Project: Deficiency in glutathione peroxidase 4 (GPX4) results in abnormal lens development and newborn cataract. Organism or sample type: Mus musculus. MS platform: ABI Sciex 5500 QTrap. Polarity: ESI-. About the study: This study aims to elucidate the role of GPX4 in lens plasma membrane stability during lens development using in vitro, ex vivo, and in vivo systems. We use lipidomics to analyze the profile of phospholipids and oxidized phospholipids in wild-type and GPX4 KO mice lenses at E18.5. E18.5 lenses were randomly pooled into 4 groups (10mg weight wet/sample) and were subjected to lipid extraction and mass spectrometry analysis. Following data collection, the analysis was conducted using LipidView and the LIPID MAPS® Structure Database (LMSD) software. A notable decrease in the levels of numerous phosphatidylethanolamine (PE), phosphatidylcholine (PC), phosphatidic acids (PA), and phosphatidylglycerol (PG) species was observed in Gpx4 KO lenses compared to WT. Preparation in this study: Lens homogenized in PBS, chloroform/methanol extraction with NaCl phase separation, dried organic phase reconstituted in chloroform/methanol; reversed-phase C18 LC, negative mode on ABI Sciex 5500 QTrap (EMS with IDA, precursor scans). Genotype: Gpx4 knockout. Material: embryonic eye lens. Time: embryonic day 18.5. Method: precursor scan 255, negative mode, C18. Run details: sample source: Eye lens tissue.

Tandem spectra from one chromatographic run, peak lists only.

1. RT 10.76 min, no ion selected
Ion m/z      rel_int
315.0        100.0
323.0        16.7
341.3        16.7
358.9        45.8
363.7        68.8
398.7        16.7
419.4        33.3
438.0        16.7
444.3        58.3
531.1        52.1
557.4        12.5
605.6        41.7
719.7        12.5
723.5        12.5
747.5        27.1
766.5        12.5
778.7        16.7
836.6        12.5

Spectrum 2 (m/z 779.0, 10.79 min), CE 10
Ion m/z      rel_int
305.0        36.0
371.0        27.0
432.9        38.7
475.0        32.4
486.9        29.7
489.0        45.9
493.0        51.4
498.9        29.7
511.0        33.3
534.9        60.4
574.9        30.6
594.9        30.6
634.9        27.9
698.9        36.9
718.9        40.6
738.9        47.8
758.9        56.7
778.9        100.0

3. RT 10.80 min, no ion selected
Ion m/z      rel_int
339.2        12.5
359.0        70.0
372.7        25.0
384.0        15.0
389.0        15.0
398.9        52.5
405.1        17.5
451.4        22.5
489.5        15.0
530.4        56.2
578.0        22.5
714.0        11.2
719.4        11.2
722.8        18.8
748.6        12.5
776.8        33.7
805.6        100.0
851.8        18.8

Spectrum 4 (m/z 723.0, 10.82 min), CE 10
Ion m/z      rel_int
227.2        83.4
228.2        58.3
415.0        29.4
427.0        26.0
454.9        27.2
478.9        34.5
499.0        38.3
519.0        37.9
538.9        37.0
558.9        25.5
574.9        25.1
578.9        32.3
622.9        36.2
642.9        32.8
663.3        50.2
682.9        31.1
702.9        47.2
722.9        100.0

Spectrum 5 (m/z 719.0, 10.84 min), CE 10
Ion m/z      rel_int
255.3        44.1
379.0        27.9
389.1        30.9
472.9        42.7
474.9        28.7
480.9        30.9
494.9        36.0
514.9        63.2
534.9        79.4
538.9        29.4
598.9        52.2
618.9        51.5
635.0        33.1
638.9        43.4
659.4        51.5
698.9        49.3
718.8        100.0
719.4        36.8

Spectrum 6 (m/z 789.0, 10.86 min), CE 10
Ion m/z      rel_int
325.1        57.5
360.9        41.3
402.9        43.8
419.3        87.5
447.0        48.8
453.0        46.2
479.0        68.8
505.0        58.7
506.9        46.2
514.9        42.5
524.9        42.5
538.9        53.8
604.9        50.0
668.9        88.8
688.9        60.0
728.8        55.0
748.8        50.0
788.9        100.0

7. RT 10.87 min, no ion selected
Ion m/z      rel_int
303.0        84.6
322.3        73.1
339.3        50.0
352.3        30.8
358.4        78.9
406.4        19.2
418.4        50.0
423.1        32.7
440.8        15.4
465.6        19.2
532.7        46.1
556.2        15.4
664.6        42.3
690.7        28.9
720.8        63.5
746.2        100.0
774.1        44.2
805.4        40.4

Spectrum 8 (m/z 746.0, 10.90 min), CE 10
Ion m/z      rel_int
389.0        10.0
416.0        8.1
422.9        12.5
478.0        9.2
482.1        8.9
497.9        10.0
510.0        9.2
541.9        12.5
545.9        9.5
562.0        16.5
582.0        11.1
601.9        8.9
620.0        9.5
685.4        70.5
685.9        11.9
686.4        100.0
745.9        26.8
746.3        14.9

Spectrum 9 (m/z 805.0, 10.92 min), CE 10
Ion m/z      rel_int
338.9        37.3
388.9        36.0
432.9        50.7
464.9        44.0
480.9        41.3
489.0        40.0
511.0        100.0
535.0        45.3
539.0        46.7
581.0        62.6
600.8        41.3
620.9        40.0
660.8        46.7
665.0        57.3
704.9        42.7
724.9        61.3
744.9        48.0
784.9        42.7

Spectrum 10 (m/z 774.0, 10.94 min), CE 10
Ion m/z      rel_int
253.2        69.1
283.4        6.5
301.1        5.0
336.1        4.7
398.0        5.6
417.0        4.4
460.2        4.0
478.2        58.5
489.9        3.7
529.9        7.5
565.1        5.6
612.0        4.7
629.9        4.4
714.0        6.9
714.4        100.0
753.9        6.5
773.9        7.2
774.4        7.5

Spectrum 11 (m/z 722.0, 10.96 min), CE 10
Ion m/z      rel_int
227.2        40.0
356.0        24.4
384.9        22.6
432.0        29.6
452.2        26.1
463.9        17.4
497.9        15.6
512.2        19.1
516.0        33.9
541.8        20.9
597.9        13.0
621.9        32.2
642.0        16.5
662.0        15.6
662.4        100.0
681.8        28.7
701.9        19.1
722.0        19.1

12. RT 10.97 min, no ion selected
Ion m/z      rel_int
302.1        15.1
314.0        27.4
321.2        28.8
339.0        63.0
358.4        100.0
366.9        24.7
404.0        27.4
446.0        20.5
533.2        53.4
556.2        20.5
571.6        61.6
688.8        32.9
749.2        39.7
764.4        13.7
773.0        32.9
777.4        37.0
792.9        31.5
805.6        13.7

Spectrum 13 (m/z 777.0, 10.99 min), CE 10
Ion m/z      rel_int
327.0        25.4
369.0        28.3
381.0        22.5
424.9        27.2
461.0        23.7
508.9        24.9
512.9        32.4
532.9        30.1
546.9        23.1
572.9        43.4
588.9        35.8
592.9        41.6
676.8        34.7
696.9        38.2
716.9        41.0
736.9        43.9
756.9        85.0
776.9        100.0

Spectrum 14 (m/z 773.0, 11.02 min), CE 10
Ion m/z      rel_int
281.2        100.0
299.0        26.8
351.0        22.2
383.0        22.2
482.9        22.9
500.9        34.0
526.9        33.3
528.9        44.4
547.0        32.7
552.9        28.8
566.8        43.1
608.9        41.2
652.9        43.8
668.9        23.5
712.9        35.3
732.9        28.1
772.9        92.1
773.4        82.4

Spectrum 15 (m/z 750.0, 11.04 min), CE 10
Ion m/z      rel_int
309.1        50.0
325.1        35.7
335.0        42.8
383.1        31.0
396.0        35.7
414.0        47.6
420.0        42.8
468.7        35.7
479.2        42.8
480.0        40.5
525.9        38.1
542.0        81.0
629.9        76.2
649.9        33.3
669.9        50.0
690.4        35.7
729.9        100.0
749.8        33.3

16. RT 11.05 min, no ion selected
Ion m/z      rel_int
303.0        29.2
319.9        39.6
340.0        50.0
353.5        43.8
358.9        41.7
363.5        33.3
366.8        29.2
378.9        58.3
422.3        79.2
452.0        62.5
471.5        45.8
631.0        31.2
665.4        62.5
688.8        41.7
700.3        29.2
718.0        56.2
748.7        41.7
779.1        100.0

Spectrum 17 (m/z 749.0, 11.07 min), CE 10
Ion m/z      rel_int
227.2        66.9
253.2        43.2
371.1        35.6
427.0        33.9
457.0        34.7
461.0        34.7
467.0        34.7
477.0        33.9
504.9        41.5
525.0        41.5
544.9        48.3
628.9        38.1
688.4        45.8
688.9        41.5
689.4        100.0
708.9        40.7
728.9        36.5
749.0        99.2

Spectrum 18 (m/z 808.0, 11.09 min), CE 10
Ion m/z      rel_int
119.1        44.4
329.2        39.4
393.9        52.5
417.1        57.6
450.0        38.4
530.9        35.4
535.9        39.4
561.9        65.7
563.8        51.5
603.9        51.5
667.9        34.4
684.9        37.4
707.9        36.4
727.8        33.3
747.9        44.4
767.9        40.4
787.9        35.4
807.9        100.0

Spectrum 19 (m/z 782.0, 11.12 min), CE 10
Ion m/z      rel_int
303.2        46.3
322.1        44.4
326.9        38.9
354.0        44.4
358.0        61.1
428.9        40.7
457.9        37.0
489.8        44.4
512.0        100.0
555.9        42.6
562.0        51.9
597.9        51.9
608.2        40.7
619.9        75.9
637.9        40.7
701.9        48.1
742.0        85.2
781.9        42.6

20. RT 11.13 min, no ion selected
Ion m/z      rel_int
321.4        23.3
351.6        9.7
359.0        100.0
377.8        21.4
384.8        6.8
398.8        32.0
418.1        12.6
428.2        26.2
443.0        9.7
449.2        14.6
515.0        11.7
575.0        17.5
597.6        9.7
716.9        27.2
748.8        22.3
760.6        7.8
778.6        22.3
810.4        32.0

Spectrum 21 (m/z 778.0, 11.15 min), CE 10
Ion m/z      rel_int
255.2        54.4
460.9        24.6
490.0        31.6
505.9        27.2
508.9        34.2
510.9        26.3
529.9        29.8
534.0        43.0
571.9        34.2
594.0        55.3
613.9        29.0
634.0        24.6
677.9        28.1
698.0        37.7
717.9        29.8
718.4        65.8
738.0        25.4
777.9        100.0

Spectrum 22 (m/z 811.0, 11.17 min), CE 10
Ion m/z      rel_int
303.2        100.0
304.2        49.2
309.0        78.7
353.0        47.5
445.0        70.5
478.9        47.5
486.9        60.6
491.0        49.2
507.1        65.6
513.1        63.9
546.9        63.9
566.9        82.0
600.9        62.3
606.9        65.6
626.9        67.2
666.9        63.9
730.9        49.2
810.9        88.5

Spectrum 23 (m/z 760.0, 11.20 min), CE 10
Ion m/z      rel_int
253.2        60.5
255.2        47.9
281.3        20.4
325.9        21.1
419.0        30.3
476.1        21.8
507.9        21.8
524.2        21.1
556.0        21.1
561.6        19.7
595.9        28.9
619.8        33.8
680.0        46.5
714.3        23.9
719.9        21.8
739.9        36.6
759.9        59.9
760.3        100.0

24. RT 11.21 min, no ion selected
Ion m/z      rel_int
302.6        18.0
312.5        82.0
324.0        66.0
338.4        66.0
358.3        80.0
399.2        18.0
427.6        24.0
456.4        24.0
477.2        20.0
517.4        36.0
718.0        32.0
749.1        90.0
761.3        100.0
774.3        28.0
780.9        30.0
806.0        30.0
810.5        22.0
852.4        18.0

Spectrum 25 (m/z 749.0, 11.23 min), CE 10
Ion m/z      rel_int
354.9        28.6
445.0        29.1
458.9        26.4
495.0        31.7
502.9        31.7
504.9        44.5
524.9        30.8
536.9        28.2
544.9        36.6
564.9        29.5
604.9        28.2
608.9        37.0
628.9        29.1
688.9        53.3
689.3        34.8
708.9        60.4
728.9        41.8
748.9        100.0

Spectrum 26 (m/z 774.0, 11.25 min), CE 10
Ion m/z      rel_int
253.2        86.2
255.4        15.0
281.2        10.0
281.4        10.0
344.1        12.5
456.9        38.7
460.0        15.0
470.0        26.2
476.1        15.0
478.2        85.0
478.5        17.5
504.2        16.2
653.9        11.2
713.9        23.8
714.3        100.0
753.9        10.0
774.1        17.5
774.4        12.5

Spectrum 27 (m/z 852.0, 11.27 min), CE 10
Ion m/z      rel_int
136.1        45.0
303.2        40.0
364.0        20.0
426.9        25.0
470.9        40.0
534.8        90.0
547.9        15.0
553.8        50.0
555.2        30.0
579.9        60.0
588.0        40.0
607.9        25.0
668.9        30.0
684.0        20.0
712.0        100.0
728.0        40.0
811.8        50.0
851.9        40.0

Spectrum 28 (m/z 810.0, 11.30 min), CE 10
Ion m/z      rel_int
409.1        27.4
432.9        27.4
476.2        32.5
526.0        29.3
545.9        28.7
582.0        26.8
585.9        29.9
625.9        31.8
645.9        29.9
665.9        28.0
669.9        26.1
689.9        52.9
709.9        26.1
730.0        38.2
750.3        36.3
769.9        53.5
809.9        100.0
810.3        53.5

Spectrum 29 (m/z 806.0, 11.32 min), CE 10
Ion m/z      rel_int
153.1        33.3
282.3        31.2
391.2        100.0
407.0        50.0
409.2        37.5
433.9        12.5
453.9        12.5
466.0        16.7
501.9        12.5
506.9        25.0
509.9        25.0
515.9        39.6
521.9        16.7
541.9        33.3
582.0        75.0
596.8        43.8
665.8        16.7
785.8        31.2

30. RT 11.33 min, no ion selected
Ion m/z      rel_int
321.3        80.8
342.5        100.0
358.8        36.5
380.8        19.2
388.9        11.5
403.6        53.8
429.9        30.8
439.1        40.4
494.9        26.9
531.0        28.8
686.0        40.4
717.8        57.7
748.7        21.2
774.7        36.5
786.6        21.2
806.0        23.1
824.2        13.5
852.7        21.2

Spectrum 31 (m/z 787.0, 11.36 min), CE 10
Ion m/z      rel_int
340.9        22.7
460.9        26.7
472.9        28.0
478.9        30.7
499.0        26.7
518.9        34.7
522.9        26.7
532.9        25.3
542.9        37.3
562.9        29.3
606.9        24.7
620.9        28.0
622.9        32.7
666.9        39.3
686.9        38.0
706.9        36.7
766.8        65.3
786.9        100.0

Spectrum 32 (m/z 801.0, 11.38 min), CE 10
Ion m/z      rel_int
309.0        34.0
377.1        43.4
381.1        42.5
391.0        28.3
479.0        41.5
509.0        45.3
513.0        28.3
519.0        61.3
560.8        39.6
576.9        27.4
596.9        43.4
613.0        34.0
614.8        35.8
636.9        100.0
660.9        32.1
700.9        33.0
740.9        61.3
801.0        38.7

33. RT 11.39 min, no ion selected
Ion m/z      rel_int
302.8        16.3
322.0        8.2
343.0        32.6
346.0        16.3
359.0        77.5
362.0        16.3
380.6        12.2
418.9        20.4
424.6        30.6
490.8        10.2
531.8        32.6
569.4        24.5
762.5        14.3
775.1        100.0
778.2        14.3
802.1        40.8
854.0        8.2

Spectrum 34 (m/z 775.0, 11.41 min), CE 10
Ion m/z      rel_int
254.3        49.3
439.0        42.0
443.9        39.1
444.9        49.3
490.9        50.7
522.9        72.5
524.9        53.6
530.8        46.4
551.0        62.3
566.9        63.8
571.0        71.0
591.0        39.1
669.0        39.1
714.6        40.6
715.3        76.8
734.9        59.4
756.9        44.9
774.8        100.0

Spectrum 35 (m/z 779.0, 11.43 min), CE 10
Ion m/z      rel_int
359.0        37.6
381.0        59.2
406.9        47.2
422.9        35.2
453.0        44.8
503.0        40.0
534.9        62.4
574.9        42.4
576.8        42.4
578.9        37.6
614.8        55.2
634.9        41.6
638.9        51.2
658.9        40.0
678.9        49.6
738.9        37.6
758.9        54.4
778.8        100.0

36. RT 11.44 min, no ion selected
Ion m/z      rel_int
302.9        28.9
322.4        80.8
342.5        15.4
346.5        7.7
358.0        53.9
379.3        26.9
388.0        28.9
399.2        100.0
410.4        19.2
418.5        7.7
485.3        5.8
501.8        13.5
556.0        23.1
578.0        7.7
668.0        40.4
713.2        32.7
791.6        15.4

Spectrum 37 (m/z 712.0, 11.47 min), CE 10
Ion m/z      rel_int
381.9        20.4
397.0        14.0
412.0        11.3
439.0        12.2
442.0        14.5
455.9        11.3
467.9        12.7
476.9        12.2
487.9        13.6
495.9        17.7
528.0        14.9
548.0        11.3
591.9        18.1
632.0        19.5
671.9        24.9
692.0        14.9
711.9        100.0
712.3        12.2

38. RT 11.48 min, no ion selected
Ion m/z      rel_int
302.9        61.1
318.7        66.7
339.6        55.6
359.0        66.7
367.0        33.3
390.0        47.2
481.8        47.2
599.7        38.9
690.6        33.3
731.0        33.3
748.4        97.2
763.0        36.1
774.2        47.2
778.2        41.7
791.0        100.0
805.9        36.1
851.3        33.3
897.0        33.3

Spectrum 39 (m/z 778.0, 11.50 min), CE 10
Ion m/z      rel_int
255.2        100.0
352.0        38.3
411.0        45.0
468.0        41.7
480.1        50.0
482.9        36.7
487.8        40.0
491.0        45.0
508.1        36.7
526.0        53.3
553.9        43.3
573.9        58.3
577.8        45.0
698.0        50.0
718.0        55.0
718.4        58.3
737.8        90.0
777.9        81.7

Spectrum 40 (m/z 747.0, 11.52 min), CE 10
Ion m/z      rel_int
307.0        65.1
322.9        55.6
343.0        41.3
367.1        42.8
379.0        44.4
391.0        41.3
397.1        42.8
455.0        54.0
476.9        58.7
482.9        39.7
503.4        71.4
522.9        100.0
579.0        38.1
600.9        39.7
602.9        41.3
686.9        44.4
726.9        49.2
746.9        96.8

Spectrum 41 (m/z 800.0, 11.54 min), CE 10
Ion m/z      rel_int
255.2        33.1
281.2        25.7
305.2        55.9
313.0        22.1
355.9        21.3
364.9        22.8
378.0        22.1
388.0        21.3
417.1        33.8
456.0        30.9
491.9        25.0
508.0        25.0
509.9        25.0
549.9        30.2
633.8        24.3
719.9        34.6
740.4        100.0
799.9        58.1

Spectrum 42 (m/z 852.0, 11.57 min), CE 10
Ion m/z      rel_int
153.0        17.9
255.3        25.2
256.3        18.5
305.2        56.3
327.2        25.8
331.3        100.0
332.2        19.2
386.0        17.9
401.2        25.2
498.1        25.2
541.9        35.8
585.9        16.6
587.9        16.6
652.1        23.8
687.8        27.1
791.4        27.8
792.4        55.6
831.9        18.5

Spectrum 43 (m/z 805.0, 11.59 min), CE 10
Ion m/z      rel_int
320.9        24.5
353.0        32.6
365.1        28.6
371.0        24.5
373.0        40.8
403.0        27.5
465.0        29.6
541.2        33.7
580.9        43.9
600.8        31.6
660.9        31.6
664.9        32.6
704.9        100.0
714.9        27.5
765.0        31.6
784.9        26.5
787.0        31.6
804.8        54.1

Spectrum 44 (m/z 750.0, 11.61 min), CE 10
Ion m/z      rel_int
282.3        24.2
307.1        36.4
392.1        24.2
403.4        23.2
419.0        28.3
426.0        24.2
432.1        27.3
438.0        34.3
505.0        30.3
505.8        28.3
516.1        22.2
533.8        51.5
545.9        24.2
629.9        63.6
650.0        45.4
689.9        37.4
729.9        44.4
749.9        100.0

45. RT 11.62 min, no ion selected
Ion m/z      rel_int
302.9        3.8
338.0        3.2
343.2        4.1
354.1        3.8
358.9        4.1
378.9        7.0
487.0        4.8
714.7        4.1
722.0        4.6
747.9        29.1
763.0        100.0
775.6        11.8
800.9        5.1
807.7        4.5
851.2        5.7

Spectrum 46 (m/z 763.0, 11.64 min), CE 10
Ion m/z      rel_int
255.2        98.1
256.2        100.0
327.2        38.9
328.2        27.8
329.0        27.8
358.9        33.3
421.0        83.3
447.0        50.0
452.2        38.9
458.9        62.9
508.9        27.8
514.9        57.4
538.9        31.5
583.0        27.8
622.9        55.6
659.0        27.8
703.5        66.7
743.5        27.8

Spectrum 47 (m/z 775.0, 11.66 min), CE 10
Ion m/z      rel_int
367.0        27.8
387.1        26.8
417.0        25.8
419.0        30.9
438.9        25.8
463.0        25.8
480.3        27.8
480.9        38.1
491.0        52.6
510.9        28.9
550.9        40.2
590.9        45.4
610.9        30.9
694.9        34.0
715.4        60.8
754.9        45.4
774.9        100.0
775.4        37.1

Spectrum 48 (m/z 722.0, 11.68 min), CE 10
Ion m/z      rel_int
255.2        95.8
256.2        25.3
359.0        38.0
375.0        16.9
378.9        16.9
391.2        31.0
392.2        31.0
400.0        25.3
418.0        18.3
443.0        38.0
597.9        22.5
601.9        19.7
622.0        21.1
641.9        19.7
661.9        22.5
702.0        47.9
721.9        46.5
722.4        100.0

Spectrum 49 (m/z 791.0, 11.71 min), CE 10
Ion m/z      rel_int
281.2        42.3
337.0        92.3
374.9        57.7
438.9        53.9
500.9        46.1
506.9        51.3
518.9        42.3
522.9        46.1
526.9        56.4
544.9        43.6
560.9        47.4
566.8        46.1
571.0        66.7
586.9        61.5
606.9        89.7
610.9        43.6
770.9        100.0
790.9        88.5

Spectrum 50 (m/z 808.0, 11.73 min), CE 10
Ion m/z      rel_int
329.3        23.3
350.0        26.7
380.0        51.1
386.9        27.8
391.2        53.3
409.1        30.0
417.2        61.1
417.9        30.0
435.1        26.7
485.9        26.7
563.9        41.1
583.9        36.7
604.0        30.0
620.0        40.0
624.0        24.4
664.9        27.8
767.9        63.3
807.9        100.0

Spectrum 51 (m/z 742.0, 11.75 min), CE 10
Ion m/z      rel_int
352.3        31.6
379.0        42.1
385.0        32.9
419.1        31.6
438.0        43.4
470.9        39.5
479.9        32.9
494.0        32.9
498.0        32.9
518.2        30.3
537.9        34.2
541.9        47.4
601.9        34.2
621.9        38.2
681.9        40.8
701.8        54.0
721.9        63.1
741.9        100.0

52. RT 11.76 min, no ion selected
Ion m/z      rel_int
358.8        28.4
365.2        12.6
385.7        47.4
419.2        21.1
423.3        17.9
445.4        24.2
461.6        12.6
472.5        15.8
481.6        14.7
571.9        21.1
646.8        15.8
718.8        29.5
744.0        16.8
750.4        100.0
766.1        71.6
776.0        91.6
827.1        52.6
851.4        10.5

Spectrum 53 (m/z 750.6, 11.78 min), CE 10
Ion m/z      rel_int
227.2        28.2
255.2        38.1
255.6        3.1
427.1        3.3
434.2        3.3
452.2        19.4
462.2        5.1
480.2        20.0
507.0        5.9
624.8        3.5
690.4        100.0
690.9        7.1
710.9        4.6
750.8        7.3

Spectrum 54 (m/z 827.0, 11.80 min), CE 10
Ion m/z      rel_int
255.2        11.2
303.2        100.0
304.2        39.5
305.1        4.9
381.0        7.3
392.9        4.0
450.9        4.2
480.2        13.8
481.2        13.3
513.1        7.3
534.9        5.8
558.8        4.2
620.9        4.9
706.9        4.2
766.4        7.9
767.4        16.8
806.7        4.2
826.9        5.2

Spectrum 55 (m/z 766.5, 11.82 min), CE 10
Ion m/z      rel_int
227.2        5.4
255.2        32.3
259.3        4.9
281.2        9.0
303.2        100.0
303.7        3.6
304.2        4.5
305.1        7.2
305.3        5.8
307.0        8.1
400.0        3.6
436.9        4.5
480.2        38.1
563.0        7.6
563.5        5.4
582.8        6.7
706.9        9.4
766.5        6.7

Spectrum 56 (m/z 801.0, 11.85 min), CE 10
Ion m/z      rel_int
281.2        27.3
309.3        32.7
459.0        27.3
465.0        30.0
491.0        50.9
497.0        30.9
516.9        38.2
537.0        43.6
560.8        32.7
576.9        45.5
580.9        49.1
594.8        28.2
597.0        49.1
637.0        44.6
676.9        28.2
700.8        50.9
780.8        32.7
800.9        100.0

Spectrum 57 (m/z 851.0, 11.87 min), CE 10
Ion m/z      rel_int
331.0        31.7
383.0        38.1
422.9        41.3
480.4        28.6
492.9        38.1
501.0        41.3
532.9        30.2
564.9        34.9
584.9        58.7
586.8        61.9
604.9        38.1
644.9        44.4
664.9        61.9
666.8        63.5
686.8        50.8
690.9        44.4
762.8        38.1
850.9        100.0

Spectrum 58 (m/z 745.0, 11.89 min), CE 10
Ion m/z      rel_int
389.0        31.6
401.0        31.6
438.9        31.6
472.9        38.8
496.9        36.8
500.9        46.0
520.9        39.5
536.4        44.1
537.4        36.2
540.9        51.3
560.9        39.5
581.0        41.5
604.9        33.5
664.9        52.0
704.9        69.1
724.9        60.5
744.8        100.0
745.4        38.2

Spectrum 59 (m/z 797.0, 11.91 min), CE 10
Ion m/z      rel_int
376.9        33.6
517.0        50.4
524.9        33.6
529.0        42.4
532.9        44.0
542.0        31.2
552.9        57.6
572.9        64.8
588.9        35.2
590.9        38.4
592.9        30.4
612.9        46.4
690.4        44.0
691.4        100.0
696.8        35.2
716.9        44.8
736.9        41.6
796.9        96.8

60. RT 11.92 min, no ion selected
Ion m/z      rel_int
662.7        4.1
689.6        39.2
716.7        37.2
738.7        18.3
750.9        61.5
765.6        4.1
777.0        100.0

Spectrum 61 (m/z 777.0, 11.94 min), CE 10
Ion m/z      rel_int
227.2        6.6
242.1        6.0
253.2        20.0
254.2        7.4
255.2        44.0
256.2        16.6
452.3        6.6
478.2        29.4
478.9        6.9
479.2        21.1
480.2        6.9
481.2        15.7
523.0        6.0
596.9        7.1
716.4        33.4
717.4        100.0
736.9        6.9
776.9        5.4

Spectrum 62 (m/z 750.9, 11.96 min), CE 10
Ion m/z      rel_int
227.2        57.9
228.2        9.1
255.2        100.0
255.7        7.7
256.2        4.2
452.2        34.0
460.9        3.5
466.9        3.2
480.3        32.6
498.9        7.4
566.9        6.3
621.0        3.2
650.9        7.7
690.4        79.0
691.5        4.9

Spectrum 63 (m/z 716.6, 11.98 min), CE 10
Ion m/z      rel_int
253.2        89.3
254.2        19.8
255.3        100.0
281.3        26.4
462.9        8.3
478.2        28.9
480.2        8.3
489.1        12.4
490.9        8.3
492.9        13.2
505.0        24.8
536.9        6.6
552.9        9.9
592.9        6.6
616.8        13.2
676.9        14.9
716.3        28.9
716.8        11.6

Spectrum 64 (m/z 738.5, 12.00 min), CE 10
Ion m/z      rel_int
255.2        21.9
259.3        9.3
303.2        100.0
305.2        4.2
349.1        4.9
363.0        5.8
407.0        5.4
424.9        4.7
452.2        26.3
454.9        4.9
477.0        4.9
481.1        4.7
554.9        9.6
658.8        5.1
688.4        14.0
698.9        4.9
738.4        21.4
738.8        7.5

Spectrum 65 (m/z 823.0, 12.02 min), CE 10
Ion m/z      rel_int
253.2        32.0
339.0        54.0
401.0        48.0
429.0        36.0
455.0        58.0
465.0        33.0
467.0        41.0
478.9        46.0
514.9        40.0
536.9        37.0
550.9        32.0
552.8        41.0
570.8        36.0
616.9        36.0
716.4        34.0
717.4        100.0
802.9        39.0
822.9        67.0

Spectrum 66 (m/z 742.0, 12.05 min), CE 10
Ion m/z      rel_int
227.2        15.0
255.2        27.5
279.2        55.0
280.3        36.3
281.2        100.0
282.2        25.0
317.1        18.8
328.0        11.2
412.0        12.5
478.2        25.0
479.2        22.5
480.2        16.2
488.2        10.0
493.9        15.0
509.9        17.5
514.0        18.8
741.8        22.5
742.4        46.2

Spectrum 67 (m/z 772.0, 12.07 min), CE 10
Ion m/z      rel_int
283.2        6.8
309.2        3.7
321.0        6.5
327.2        14.9
401.2        14.2
444.2        24.2
462.2        100.0
772.3        3.3

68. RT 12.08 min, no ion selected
Ion m/z      rel_int
690.0        17.5
715.9        59.4
742.5        7.7
750.8        43.8
766.3        10.2
777.0        100.0
802.9        23.6
827.1        3.5

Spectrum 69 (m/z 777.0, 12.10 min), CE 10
Ion m/z      rel_int
224.0        7.8
253.2        70.6
254.2        53.6
255.2        91.5
255.7        15.7
256.3        30.1
337.0        5.9
399.1        17.7
478.2        28.1
479.2        15.0
480.2        13.1
481.3        6.5
489.0        5.9
532.8        11.8
553.0        18.3
571.1        23.5
716.4        28.8
717.4        100.0

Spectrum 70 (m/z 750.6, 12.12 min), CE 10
Ion m/z      rel_int
227.2        84.5
255.2        100.0
300.1        8.9
303.2        6.6
304.2        6.6
305.3        6.2
331.2        6.2
363.1        5.3
377.0        18.6
452.2        45.6
462.2        12.4
464.2        4.9
480.2        8.9
544.9        6.2
546.9        8.9
690.3        85.4
690.8        23.0
750.8        14.6

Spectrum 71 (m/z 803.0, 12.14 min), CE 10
Ion m/z      rel_int
253.2        100.0
255.2        67.9
279.1        69.6
281.2        39.3
282.3        66.1
309.2        37.5
309.4        16.1
311.3        26.8
419.2        26.8
474.9        16.1
494.9        26.8
504.5        21.4
506.3        12.5
507.2        14.3
558.9        23.2
683.1        21.4
742.4        23.2
743.4        67.9

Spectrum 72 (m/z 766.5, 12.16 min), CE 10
Ion m/z      rel_int
281.2        13.4
303.2        8.9
305.2        100.0
307.3        3.2
331.2        3.8
333.3        12.2
478.2        3.8
766.4        3.4

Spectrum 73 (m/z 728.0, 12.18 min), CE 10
Ion m/z      rel_int
267.5        13.6
281.2        27.9
301.1        100.0
301.3        21.8
302.2        43.5
327.3        8.2
337.3        8.2
375.2        27.9
401.2        9.5
401.5        12.2
419.9        10.9
446.2        17.0
464.2        49.7
486.3        10.9
490.3        10.9
668.0        6.8
727.9        10.2
728.4        86.4

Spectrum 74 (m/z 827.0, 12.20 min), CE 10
Ion m/z      rel_int
309.3        100.0
315.0        46.4
323.1        43.5
333.2        79.7
357.1        24.6
401.1        33.3
464.9        34.8
466.9        27.5
492.3        23.2
532.9        26.1
537.0        24.6
580.9        26.1
619.0        26.1
642.8        29.0
663.0        52.2
707.0        26.1
727.0        44.9
826.9        47.8
